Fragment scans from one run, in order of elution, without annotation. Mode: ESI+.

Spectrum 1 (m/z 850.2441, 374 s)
vs (over 60%): m/z 832.578, 844.518, 850.246
s (25 to 60%): m/z 355.068, 371.099
m (5 to 25%): m/z 299.060, 359.028, 429.087, 445.118, 503.107, 785.443, 815.208
w (up to 5%): m/z 167.056, 184.072, 223.061, 285.007, 297.080, 373.080, 463.125, 519.134, 593.150, 661.468, 785.573, 786.567, 786.607, 799.198, 804.587, 844.639

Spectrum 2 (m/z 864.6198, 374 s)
vs (over 60%): m/z 806.565
m (5 to 25%): m/z 184.073, 864.618
w (up to 5%): m/z 355.070, 850.244

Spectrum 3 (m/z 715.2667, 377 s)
vs (over 60%): m/z 368.386
s (25 to 60%): m/z 368.423
m (5 to 25%): m/z 368.250
w (up to 5%): m/z 175.128, 351.241

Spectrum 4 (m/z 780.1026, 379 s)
vs (over 60%): m/z 579.533
m (5 to 25%): m/z 184.072, 597.484, 721.475, 758.562, 759.569, 760.571
w (up to 5%): m/z 146.981, 185.076, 253.252, 327.288, 575.501, 577.676

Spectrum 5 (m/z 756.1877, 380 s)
vs (over 60%): m/z 184.071

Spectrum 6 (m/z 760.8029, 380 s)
vs (over 60%): m/z 184.073
s (25 to 60%): m/z 185.075
m (5 to 25%): m/z 186.077, 758.134
w (up to 5%): m/z 86.097, 124.999

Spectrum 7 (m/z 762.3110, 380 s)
vs (over 60%): m/z 184.073
s (25 to 60%): m/z 185.076, 186.077, 760.572
w (up to 5%): m/z 124.999, 187.079, 759.565

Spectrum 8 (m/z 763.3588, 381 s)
vs (over 60%): m/z 184.072, 761.575
s (25 to 60%): m/z 185.075, 186.076
m (5 to 25%): m/z 187.081, 579.526, 759.566, 760.114, 760.566
w (up to 5%): m/z 127.005, 580.536, 760.865, 761.127

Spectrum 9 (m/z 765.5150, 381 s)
vs (over 60%): m/z 580.536
s (25 to 60%): m/z 579.532
m (5 to 25%): m/z 624.503, 762.576, 763.585
w (up to 5%): m/z 184.072, 253.252, 340.282, 623.503, 748.546

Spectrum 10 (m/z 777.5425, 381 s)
vs (over 60%): m/z 580.536
s (25 to 60%): m/z 579.533, 765.543
m (5 to 25%): m/z 478.328, 502.327, 575.500, 624.504, 777.554
w (up to 5%): m/z 184.073, 253.251, 340.285, 407.247, 478.255, 479.330, 503.331, 576.503, 623.498, 640.266, 737.442, 748.553, 758.563, 759.566, 759.603, 762.578

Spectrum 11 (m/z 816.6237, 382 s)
vs (over 60%): m/z 758.566
m (5 to 25%): m/z 184.072, 792.583, 816.616
w (up to 5%): m/z 759.567, 777.543, 808.583, 809.580

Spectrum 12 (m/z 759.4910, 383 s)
vs (over 60%): m/z 184.073
s (25 to 60%): m/z 185.075
m (5 to 25%): m/z 125.000, 184.960, 757.139
w (up to 5%): m/z 86.098, 184.850, 184.864, 186.136, 496.336, 497.341, 576.503

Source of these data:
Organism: Mus musculus
Treatment: maternal control diet, no BPA
Material: plasma
Time: 10 months
Dataset: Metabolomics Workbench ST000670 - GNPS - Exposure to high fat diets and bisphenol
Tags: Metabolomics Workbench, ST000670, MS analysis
